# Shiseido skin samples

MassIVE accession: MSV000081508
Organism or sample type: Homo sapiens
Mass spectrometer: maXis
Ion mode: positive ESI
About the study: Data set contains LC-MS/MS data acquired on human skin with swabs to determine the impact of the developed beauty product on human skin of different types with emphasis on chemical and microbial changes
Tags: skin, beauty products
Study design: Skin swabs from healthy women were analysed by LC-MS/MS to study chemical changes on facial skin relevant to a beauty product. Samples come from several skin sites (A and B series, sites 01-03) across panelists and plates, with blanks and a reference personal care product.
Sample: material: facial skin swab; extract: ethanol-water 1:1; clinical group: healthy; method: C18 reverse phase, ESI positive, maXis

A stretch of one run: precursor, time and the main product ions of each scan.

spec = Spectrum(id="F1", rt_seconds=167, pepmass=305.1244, peaks={189.0405: 12, 220.0553: 7, 233.0698: 22, 251.0768: 28, 260.9927: 9, 266.0921: 9, 277.0966: 28, 280.9224: 7, 282.1228: 100, 283.1230: 12})

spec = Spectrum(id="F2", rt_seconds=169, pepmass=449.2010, peaks={284.8578: 38, 314.0261: 33, 328.2837: 37, 368.9071: 42, 388.1948: 34, 396.8409: 34, 414.8644: 41, 416.9500: 41, 432.8754: 100, 446.8620: 53})

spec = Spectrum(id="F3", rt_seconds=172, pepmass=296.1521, peaks={143.0953: 4, 147.0452: 3, 153.0679: 3, 157.1030: 3, 165.0531: 5, 219.0876: 3, 266.9488: 4, 275.1340: 3, 294.1461: 9, 296.1524: 100})

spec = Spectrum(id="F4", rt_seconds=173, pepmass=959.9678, peaks={253.1220: 4, 292.0869: 3, 504.0443: 3, 738.4504: 5, 765.6792: 5, 831.4384: 4, 856.2652: 4, 947.0932: 3, 957.9888: 11, 959.9703: 100})

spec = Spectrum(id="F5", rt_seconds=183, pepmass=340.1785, peaks={160.0004: 16, 181.0524: 15, 234.9053: 13, 254.8725: 12, 257.8477: 13, 290.2148: 15, 310.9229: 17, 320.9005: 21, 321.8866: 15, 340.1777: 100})

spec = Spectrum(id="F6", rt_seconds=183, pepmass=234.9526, peaks={113.0074: 10, 115.0068: 11, 134.9419: 9, 174.0156: 12, 175.9393: 12, 183.0130: 16, 198.9609: 11, 200.9419: 15, 228.9613: 11, 234.9508: 100})

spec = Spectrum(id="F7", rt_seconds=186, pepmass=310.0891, peaks={127.0755: 43, 164.9254: 49, 205.0855: 47, 235.0198: 59, 260.9100: 57, 276.9045: 45, 290.8940: 82, 295.0962: 57, 299.9053: 74, 310.0880: 100})

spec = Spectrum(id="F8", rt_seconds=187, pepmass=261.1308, peaks={194.9118: 3, 195.9114: 4, 212.9398: 4, 218.9603: 4, 225.0775: 3, 237.0695: 6, 239.9328: 4, 245.0725: 4, 250.9812: 4, 261.1308: 100})

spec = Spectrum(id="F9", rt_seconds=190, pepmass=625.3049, peaks={202.1010: 11, 389.3581: 9, 414.0428: 8, 427.1420: 9, 514.7535: 7, 568.2905: 10, 617.5328: 7, 622.0232: 19, 623.0479: 8, 625.3027: 100})

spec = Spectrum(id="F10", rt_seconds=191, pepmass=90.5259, peaks={79.0126: 18, 79.5179: 18, 88.0252: 100})

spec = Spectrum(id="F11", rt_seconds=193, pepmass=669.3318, peaks={368.1630: 2, 466.8216: 1, 492.0669: 1, 500.7245: 2, 525.2853: 3, 583.2988: 1, 611.3242: 23, 612.3308: 7, 651.3311: 2, 669.3312: 100})

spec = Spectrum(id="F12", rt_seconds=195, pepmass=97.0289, peaks={78.9975: 100})

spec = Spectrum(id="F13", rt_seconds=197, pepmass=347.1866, peaks={117.0914: 10, 153.0680: 11, 207.0513: 9, 234.0779: 11, 234.8633: 13, 240.9023: 15, 309.9037: 9, 322.8767: 12, 326.8790: 10, 347.1894: 100})

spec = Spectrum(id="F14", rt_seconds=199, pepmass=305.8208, peaks={145.0175: 7, 189.0499: 8, 207.0561: 9, 233.0687: 24, 240.1119: 10, 249.1144: 8, 251.0793: 8, 262.1185: 9, 277.0965: 22, 305.8202: 100})

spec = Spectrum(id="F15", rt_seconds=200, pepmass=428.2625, peaks={89.0608: 29, 102.0672: 35, 133.0857: 100, 227.0769: 33, 232.9335: 30, 261.9103: 34, 269.9324: 35, 275.1441: 30, 329.8849: 38, 409.8839: 30})

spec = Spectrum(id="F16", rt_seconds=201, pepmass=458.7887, peaks={89.0588: 75, 133.0862: 100, 166.0894: 27, 177.1117: 56, 188.1008: 14, 210.1159: 26, 221.1376: 18, 232.1314: 17, 283.1739: 13, 457.2323: 21})

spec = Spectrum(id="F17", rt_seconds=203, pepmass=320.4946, peaks={202.9518: 78, 224.0144: 73, 227.1066: 63, 256.8725: 58, 263.9245: 63, 277.0959: 80, 278.9232: 54, 283.8959: 61, 300.9026: 100, 301.0667: 78})

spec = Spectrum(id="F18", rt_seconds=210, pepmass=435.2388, peaks={89.0583: 5, 103.0748: 7, 133.0863: 3, 232.1353: 3, 352.1469: 3, 417.8704: 3, 424.2435: 3, 432.7295: 10, 433.2279: 5, 435.2379: 100})

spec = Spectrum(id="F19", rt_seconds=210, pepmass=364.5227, peaks={89.0605: 40, 161.0659: 31, 189.0420: 37, 207.0503: 31, 233.0743: 100, 240.1127: 44, 262.1254: 26, 277.0974: 67, 284.1426: 27, 321.1214: 41})

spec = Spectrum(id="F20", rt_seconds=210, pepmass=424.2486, peaks={89.0581: 45, 103.0761: 100, 133.0862: 82, 177.1123: 44, 221.1406: 28, 233.0660: 34, 251.0848: 31, 306.8992: 30, 350.8616: 28, 386.8601: 38})

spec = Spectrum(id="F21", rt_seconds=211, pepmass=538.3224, peaks={89.0598: 45, 133.0862: 100, 155.0972: 7, 177.1127: 53, 199.1262: 13, 221.1395: 20, 243.1519: 6, 265.1678: 8, 283.1737: 9, 441.2703: 5})

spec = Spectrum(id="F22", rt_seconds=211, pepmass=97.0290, peaks={81.8153: 100})

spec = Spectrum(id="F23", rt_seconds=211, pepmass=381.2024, peaks={189.0442: 4, 207.0518: 9, 218.0992: 7, 233.0701: 9, 240.1127: 6, 251.0807: 5, 277.0902: 9, 284.1385: 7, 379.1973: 100, 381.2025: 24})

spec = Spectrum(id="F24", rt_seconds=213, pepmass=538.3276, peaks={89.0581: 36, 133.0847: 100, 177.1103: 24, 221.1402: 19, 243.1483: 28, 265.1640: 18, 327.2018: 21, 388.8125: 22, 484.1240: 17, 498.4860: 41})

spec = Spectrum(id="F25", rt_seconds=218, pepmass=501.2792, peaks={89.0609: 18, 103.0761: 29, 133.0862: 34, 147.1046: 25, 175.0977: 11, 177.1131: 33, 441.1512: 79, 442.1556: 22, 498.4923: 17, 501.2796: 100})

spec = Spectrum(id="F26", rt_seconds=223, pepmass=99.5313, peaks={77.9999: 35, 79.0170: 100, 88.0254: 67, 97.0294: 30})

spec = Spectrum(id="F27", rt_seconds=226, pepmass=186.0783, peaks={109.1004: 68, 127.1109: 100, 140.0033: 45, 143.9983: 33, 158.0176: 39, 166.9567: 42, 174.9845: 25, 176.0252: 59, 181.1341: 25, 184.0777: 37})

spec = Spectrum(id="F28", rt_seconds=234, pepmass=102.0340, peaks={84.9599: 100, 88.0249: 83, 97.0266: 30})

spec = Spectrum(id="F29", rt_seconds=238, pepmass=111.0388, peaks={79.0164: 4, 81.9373: 18, 83.0576: 14, 87.0021: 20, 88.0225: 100, 91.0295: 41, 96.0166: 26, 97.0286: 97, 100.0323: 27})

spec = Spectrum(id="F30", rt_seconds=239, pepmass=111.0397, peaks={79.0146: 9, 87.0060: 26, 88.0223: 100, 97.0265: 14, 100.0329: 10})

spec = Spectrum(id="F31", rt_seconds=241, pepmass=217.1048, peaks={125.1143: 1, 156.9561: 1, 174.9698: 14, 195.9969: 4, 198.9616: 12, 199.9913: 4, 217.1077: 100})

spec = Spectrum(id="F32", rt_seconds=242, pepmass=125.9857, peaks={80.9932: 30, 84.9598: 100, 102.9740: 55, 107.9696: 43, 116.0049: 61, 116.9314: 49, 118.0049: 44, 125.9841: 27})

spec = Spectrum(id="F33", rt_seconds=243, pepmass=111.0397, peaks={79.0206: 45, 81.5181: 32, 87.0006: 5, 90.5250: 77, 95.1521: 28, 98.5117: 36, 99.0130: 46, 99.5309: 100})

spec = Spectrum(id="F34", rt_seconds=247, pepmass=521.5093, peaks={89.0597: 25, 133.0860: 43, 177.1139: 28, 250.9205: 18, 435.8260: 18, 451.5010: 27, 498.4908: 72, 507.4962: 100, 508.0134: 31, 519.2803: 19})

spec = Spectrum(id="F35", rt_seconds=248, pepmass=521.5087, peaks={89.0583: 29, 247.9308: 31, 256.8860: 23, 451.4896: 20, 498.5015: 48, 507.4999: 100, 507.9973: 21, 508.5669: 20, 509.0046: 20, 519.2938: 44})

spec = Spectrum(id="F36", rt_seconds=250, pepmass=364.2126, peaks={134.9766: 18, 173.0174: 25, 265.2173: 41, 272.0680: 20, 291.0774: 19, 297.1631: 33, 322.8907: 19, 336.6844: 28, 352.1513: 21, 364.2134: 100})

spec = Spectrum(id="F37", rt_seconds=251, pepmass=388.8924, peaks={266.8554: 30, 332.8502: 31, 334.8806: 41, 352.8730: 47, 354.8782: 29, 368.8780: 75, 370.8751: 100, 372.8715: 42, 387.2095: 34, 387.2348: 38})

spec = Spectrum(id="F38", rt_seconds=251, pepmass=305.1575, peaks={204.8834: 8, 229.0680: 7, 230.8757: 7, 245.9384: 11, 257.1301: 8, 260.1360: 9, 269.9263: 10, 276.9207: 8, 288.1032: 8, 305.1545: 100})

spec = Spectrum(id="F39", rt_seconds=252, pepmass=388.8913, peaks={314.8498: 29, 336.8728: 38, 352.3648: 26, 368.8625: 43, 369.8795: 29, 370.8780: 96, 372.8861: 33, 387.2048: 35, 387.2324: 28, 388.8918: 100})

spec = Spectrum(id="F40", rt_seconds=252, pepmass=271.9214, peaks={213.9216: 34, 216.9479: 30, 223.0037: 25, 230.9371: 31, 234.9517: 100, 254.9683: 30, 260.9086: 25, 262.9234: 48, 266.9490: 27, 269.9211: 24})

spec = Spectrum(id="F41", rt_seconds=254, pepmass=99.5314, peaks={79.0180: 63, 79.0947: 17, 88.0229: 100, 91.0241: 17, 96.0075: 16, 97.0094: 13, 97.0313: 22})

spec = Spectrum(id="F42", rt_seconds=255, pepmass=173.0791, peaks={106.9617: 9, 115.9693: 9, 116.0010: 5, 124.9753: 21, 133.9797: 35, 142.9851: 12, 143.9910: 7, 156.9725: 8, 169.9635: 10, 173.0784: 100})

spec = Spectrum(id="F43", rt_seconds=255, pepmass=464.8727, peaks={243.8821: 33, 368.8872: 31, 374.8159: 45, 392.8350: 44, 410.8456: 100, 428.8573: 88, 446.8611: 85, 447.8618: 31, 463.2655: 92, 464.8768: 71})

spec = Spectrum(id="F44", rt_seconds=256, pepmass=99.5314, peaks={79.0167: 10, 87.9978: 7, 88.0234: 100, 96.0087: 8, 97.0277: 27})

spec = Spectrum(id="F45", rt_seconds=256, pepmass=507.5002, peaks={103.0722: 20, 137.0616: 21, 207.0570: 22, 283.0944: 20, 399.8637: 23, 429.8129: 20, 454.9420: 22, 482.1277: 24, 498.4963: 54, 507.5054: 100})

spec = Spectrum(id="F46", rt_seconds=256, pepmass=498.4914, peaks={103.0807: 81, 217.1233: 100, 221.1351: 90, 306.1568: 99, 347.3158: 83, 370.1485: 90, 410.3580: 95, 437.2307: 88, 450.1976: 80, 487.4034: 96})

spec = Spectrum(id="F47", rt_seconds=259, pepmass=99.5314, peaks={79.0170: 100, 80.0174: 24, 87.0044: 42, 88.0224: 57, 88.9128: 20, 91.0238: 32, 97.0287: 93})

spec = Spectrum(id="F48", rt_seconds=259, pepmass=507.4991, peaks={311.8801: 12, 321.7745: 10, 321.9364: 16, 381.2182: 11, 450.3254: 11, 451.4961: 19, 451.9897: 10, 498.4984: 41, 498.9910: 17, 507.4967: 100})

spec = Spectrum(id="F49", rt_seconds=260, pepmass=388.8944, peaks={95.0887: 22, 283.9175: 26, 314.8535: 32, 316.8561: 36, 320.8922: 21, 354.8819: 33, 368.8808: 31, 370.8846: 100, 377.8805: 19, 388.8965: 88})

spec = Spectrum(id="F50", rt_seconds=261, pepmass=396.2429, peaks={202.1121: 27, 273.8947: 27, 315.1607: 25, 330.3824: 32, 347.8388: 27, 367.0859: 44, 382.8239: 25, 393.7403: 89, 394.2346: 73, 396.2387: 100})

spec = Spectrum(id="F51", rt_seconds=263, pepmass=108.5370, peaks={87.0019: 40, 89.9626: 27, 90.9468: 26, 96.0196: 35, 99.0144: 33, 99.9255: 7, 100.0317: 100, 105.0124: 41})

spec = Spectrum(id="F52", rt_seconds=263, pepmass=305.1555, peaks={123.1162: 6, 149.0593: 5, 206.1348: 5, 247.0912: 6, 248.9355: 5, 251.0866: 6, 283.9364: 11, 286.9279: 8, 299.9052: 9, 305.1583: 100})

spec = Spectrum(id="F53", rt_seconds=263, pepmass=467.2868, peaks={156.0777: 46, 267.1052: 32, 313.8797: 25, 319.0531: 26, 392.8315: 47, 410.8323: 23, 428.8519: 71, 446.8637: 78, 464.8764: 42, 467.2868: 100})

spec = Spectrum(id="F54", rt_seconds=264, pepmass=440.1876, peaks={186.9924: 10, 205.0010: 10, 214.9875: 11, 232.9993: 15, 251.0072: 18, 311.0268: 13, 367.0192: 11, 409.0250: 9, 431.1826: 34, 440.1888: 100})

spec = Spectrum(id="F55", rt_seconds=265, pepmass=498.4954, peaks={150.9709: 41, 258.0631: 39, 364.8693: 38, 369.1251: 39, 395.4810: 43, 419.6880: 46, 440.1888: 100, 443.4963: 41, 492.9377: 38, 495.9483: 47})

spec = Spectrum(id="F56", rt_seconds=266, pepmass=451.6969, peaks={232.9954: 15, 251.0109: 11, 349.0165: 10, 367.0190: 12, 409.0305: 10, 431.1792: 24, 431.6841: 24, 440.1883: 100, 440.6903: 61, 441.1835: 20})

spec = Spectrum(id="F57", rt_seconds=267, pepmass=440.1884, peaks={173.1127: 31, 210.9888: 34, 258.8589: 31, 291.1926: 51, 295.8717: 37, 314.8605: 32, 328.8438: 35, 345.8053: 38, 391.8586: 32, 440.1911: 100})

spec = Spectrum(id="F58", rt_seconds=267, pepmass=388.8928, peaks={256.8875: 51, 310.9159: 62, 314.8445: 91, 332.8776: 51, 334.8551: 99, 350.8729: 100, 352.8759: 58, 368.8787: 60, 370.8776: 83, 387.2365: 56})

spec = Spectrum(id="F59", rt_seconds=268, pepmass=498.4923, peaks={103.0729: 61, 381.8619: 77, 389.3374: 64, 389.8503: 100, 391.8544: 72, 415.8007: 73, 421.3418: 63, 483.9135: 64, 487.3341: 71, 489.3059: 70})

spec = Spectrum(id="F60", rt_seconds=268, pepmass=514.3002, peaks={129.0880: 11, 247.0860: 12, 300.9012: 14, 389.8515: 12, 397.4889: 13, 404.1435: 11, 465.3253: 15, 511.3026: 16, 511.8004: 16, 514.3066: 100})

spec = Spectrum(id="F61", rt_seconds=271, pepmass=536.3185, peaks={324.9011: 11, 381.3353: 12, 420.8507: 14, 428.8326: 13, 439.8525: 13, 492.4983: 14, 526.9981: 13, 533.3060: 26, 534.6511: 13, 536.3170: 100})

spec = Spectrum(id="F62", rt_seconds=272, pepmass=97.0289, peaks={89.5066: 100})

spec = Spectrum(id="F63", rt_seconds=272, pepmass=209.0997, peaks={140.0012: 37, 155.1412: 100, 156.1425: 18, 160.0576: 22, 181.0436: 22, 189.0856: 26, 194.9158: 23, 199.0726: 25, 204.0172: 98, 205.0191: 23})

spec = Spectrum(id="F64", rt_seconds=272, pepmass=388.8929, peaks={187.0681: 29, 208.8826: 29, 308.9032: 59, 316.8486: 30, 352.8802: 40, 354.8937: 33, 368.8770: 36, 370.8727: 60, 386.1244: 32, 388.8915: 100})

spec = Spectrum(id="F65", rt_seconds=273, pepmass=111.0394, peaks={79.0187: 39, 82.0229: 23, 88.0233: 100, 97.0305: 25, 98.0301: 20, 99.0138: 42, 100.0340: 24, 102.9518: 6})

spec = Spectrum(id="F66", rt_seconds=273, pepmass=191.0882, peaks={98.0463: 60, 139.9991: 54, 155.0179: 59, 162.0023: 49, 174.9735: 100, 174.9996: 57, 176.0234: 60, 179.9697: 62, 181.0997: 74, 183.0652: 69})

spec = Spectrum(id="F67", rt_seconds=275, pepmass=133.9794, peaks={115.9688: 90, 124.9859: 43, 133.9790: 100})

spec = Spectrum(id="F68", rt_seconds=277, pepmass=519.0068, peaks={133.0907: 17, 147.1038: 17, 433.9425: 8, 476.4598: 8, 498.4966: 54, 500.1406: 8, 507.4954: 100, 508.0026: 23, 516.2885: 8, 516.5083: 18})

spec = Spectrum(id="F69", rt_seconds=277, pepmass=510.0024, peaks={233.0687: 21, 342.2852: 20, 365.2780: 23, 476.3944: 23, 498.4908: 41, 499.0057: 20, 507.4936: 100, 507.9973: 23, 508.2733: 27, 510.0059: 37})

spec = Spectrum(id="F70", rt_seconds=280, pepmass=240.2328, peaks={181.0817: 21, 193.9458: 16, 194.9483: 34, 203.9108: 24, 205.9039: 19, 212.9153: 26, 221.9272: 21, 223.1056: 13, 230.9345: 33, 240.2292: 100})

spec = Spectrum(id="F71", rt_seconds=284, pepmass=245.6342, peaks={188.9752: 41, 194.9681: 24, 212.9734: 28, 222.0120: 40, 223.1180: 48, 224.1180: 22, 225.1195: 47, 234.1248: 87, 240.0207: 40, 243.1347: 100})

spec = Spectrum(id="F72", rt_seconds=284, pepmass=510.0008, peaks={214.2595: 32, 352.2495: 32, 374.2334: 29, 453.9563: 25, 474.1891: 72, 498.4957: 62, 499.0051: 18, 507.4966: 100, 507.9318: 18, 508.0096: 17})

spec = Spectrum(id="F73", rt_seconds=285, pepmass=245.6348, peaks={204.0006: 15, 212.9734: 16, 222.0109: 25, 223.1177: 17, 225.1221: 13, 232.1264: 30, 234.1261: 100, 235.1236: 12, 240.0204: 27, 243.1330: 57})

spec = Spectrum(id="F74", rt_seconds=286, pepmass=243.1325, peaks={188.9776: 28, 194.9636: 18, 216.1138: 20, 222.0103: 39, 223.1153: 30, 232.1267: 31, 233.9767: 17, 234.1268: 100, 240.0209: 20, 243.1320: 83})

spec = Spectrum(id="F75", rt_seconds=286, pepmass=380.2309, peaks={212.9700: 23, 240.0224: 25, 256.2650: 16, 258.0262: 14, 296.1371: 16, 352.2526: 58, 353.2545: 24, 360.0105: 20, 371.7259: 14, 380.2329: 100})

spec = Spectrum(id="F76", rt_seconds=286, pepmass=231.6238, peaks={178.9440: 50, 204.0021: 100, 205.1036: 63, 206.9426: 65, 206.9964: 56, 212.9986: 59, 214.1088: 92, 215.2317: 59, 222.7538: 56, 223.1256: 68})

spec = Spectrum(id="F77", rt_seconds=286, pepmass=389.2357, peaks={316.8522: 44, 334.8610: 38, 350.8776: 40, 352.8694: 37, 357.3633: 36, 368.8819: 64, 370.8765: 100, 371.2186: 43, 372.8846: 41, 387.1946: 45})

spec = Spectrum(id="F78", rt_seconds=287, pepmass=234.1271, peaks={103.0396: 61, 152.9591: 43, 191.9249: 64, 198.9346: 72, 198.9600: 52, 200.9516: 57, 205.9904: 45, 211.9590: 100, 216.9390: 40, 223.1216: 42})

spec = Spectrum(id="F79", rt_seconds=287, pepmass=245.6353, peaks={107.0126: 75, 176.9032: 74, 185.9002: 97, 204.9113: 100, 213.1075: 82, 216.9734: 74, 223.9214: 74, 230.9257: 72, 234.2595: 80, 235.1258: 72})

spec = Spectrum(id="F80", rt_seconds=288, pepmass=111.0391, peaks={79.0193: 100, 88.0274: 40, 91.0347: 60, 92.9498: 24, 99.0126: 10, 100.0331: 57})

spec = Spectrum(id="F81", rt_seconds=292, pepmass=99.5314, peaks={79.0172: 54, 81.0000: 12, 81.8711: 2, 87.0037: 7, 88.0238: 100, 88.1227: 3, 91.0250: 10, 91.0963: 4, 97.0073: 9, 97.0280: 94})

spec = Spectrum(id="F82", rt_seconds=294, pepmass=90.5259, peaks={88.0240: 100, 88.2993: 29})

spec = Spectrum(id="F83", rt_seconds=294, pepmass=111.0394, peaks={74.9306: 17, 90.5245: 100, 92.1109: 8, 96.5061: 22, 99.5344: 38})

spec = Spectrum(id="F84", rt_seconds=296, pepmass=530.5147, peaks={280.9392: 23, 352.8833: 23, 375.8776: 25, 407.1730: 23, 451.7750: 22, 498.4885: 63, 507.5068: 54, 515.1902: 23, 528.3184: 100, 528.8218: 38})

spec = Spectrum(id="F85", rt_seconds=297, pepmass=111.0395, peaks={79.0176: 6, 88.0224: 100, 97.0281: 63, 99.0154: 25, 99.8702: 6, 100.0319: 49})

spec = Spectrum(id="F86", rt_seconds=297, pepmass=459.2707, peaks={102.0526: 32, 148.0633: 43, 260.0909: 23, 287.1785: 16, 312.2179: 100, 313.2174: 37, 376.2412: 14, 423.3393: 16, 440.8418: 18, 457.2689: 44})

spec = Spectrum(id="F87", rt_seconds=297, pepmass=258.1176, peaks={86.9622: 22, 168.0525: 100, 179.8961: 24, 183.1777: 60, 237.0162: 20, 237.1314: 64, 237.9799: 39, 239.9519: 79, 241.1415: 57, 258.1202: 88})

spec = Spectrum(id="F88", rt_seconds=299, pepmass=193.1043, peaks={111.0784: 16, 132.8995: 17, 147.0301: 17, 152.9474: 14, 161.0459: 19, 174.9712: 100, 176.9800: 35, 188.9782: 27, 193.1016: 12})

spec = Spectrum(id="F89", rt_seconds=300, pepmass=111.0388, peaks={82.0254: 45, 88.0224: 80, 91.0091: 22, 91.0295: 71, 97.0269: 43, 100.0303: 100})

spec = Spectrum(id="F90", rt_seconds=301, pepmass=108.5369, peaks={79.0181: 100, 80.0952: 13, 97.0280: 54, 103.9342: 10, 104.0349: 54})

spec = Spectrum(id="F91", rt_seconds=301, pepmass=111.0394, peaks={74.9780: 7, 88.0233: 100, 90.0100: 15, 91.0287: 22, 97.0295: 34, 98.0280: 11, 99.0124: 20, 99.8779: 5, 100.0323: 18, 102.9904: 11})

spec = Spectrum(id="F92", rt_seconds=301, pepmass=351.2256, peaks={167.0559: 5, 216.9256: 5, 225.8571: 5, 236.8626: 5, 293.8754: 5, 322.8721: 5, 329.8852: 5, 332.8872: 5, 349.1831: 20, 351.2252: 100})

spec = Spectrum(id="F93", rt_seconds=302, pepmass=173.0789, peaks={106.9677: 19, 107.9689: 14, 133.9777: 15, 135.1170: 14, 138.9595: 19, 141.9566: 13, 142.9819: 14, 156.9737: 32, 167.9491: 18, 173.0785: 100})

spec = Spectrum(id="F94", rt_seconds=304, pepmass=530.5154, peaks={87.0825: 36, 117.0923: 39, 174.1290: 21, 209.1288: 19, 247.9284: 20, 291.1164: 23, 368.9725: 24, 481.1452: 19, 498.5002: 53, 507.4973: 100})

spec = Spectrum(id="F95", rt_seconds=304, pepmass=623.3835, peaks={224.1343: 8, 403.3409: 5, 413.8313: 5, 428.8458: 5, 429.8450: 6, 491.2902: 5, 620.3910: 6, 620.8733: 11, 621.4055: 9, 623.3770: 100})

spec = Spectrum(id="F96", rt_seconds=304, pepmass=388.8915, peaks={232.1132: 55, 274.8925: 58, 316.8498: 50, 328.9199: 77, 334.8655: 68, 350.8666: 100, 362.3728: 59, 366.8724: 51, 370.8843: 97, 387.2372: 57})

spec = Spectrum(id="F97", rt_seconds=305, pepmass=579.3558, peaks={103.0792: 8, 147.1045: 6, 177.1080: 7, 275.1680: 6, 335.2007: 5, 483.4603: 5, 551.3466: 6, 576.3395: 8, 576.8688: 6, 579.3516: 100})

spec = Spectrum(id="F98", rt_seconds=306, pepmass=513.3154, peaks={103.0757: 16, 133.0869: 18, 442.9947: 14, 498.4875: 54, 502.8071: 14, 507.4958: 15, 508.5077: 15, 510.2973: 25, 510.8078: 25, 513.3120: 100})

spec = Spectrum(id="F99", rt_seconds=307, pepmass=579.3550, peaks={150.1021: 9, 284.1534: 10, 398.8173: 8, 503.3901: 7, 517.7505: 7, 544.4305: 7, 576.3435: 15, 577.3773: 10, 577.7453: 8, 579.3555: 100})

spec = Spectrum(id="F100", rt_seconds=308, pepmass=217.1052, peaks={134.1313: 2, 174.9702: 7, 198.9626: 12, 198.9975: 7, 205.1003: 13, 217.1070: 100})
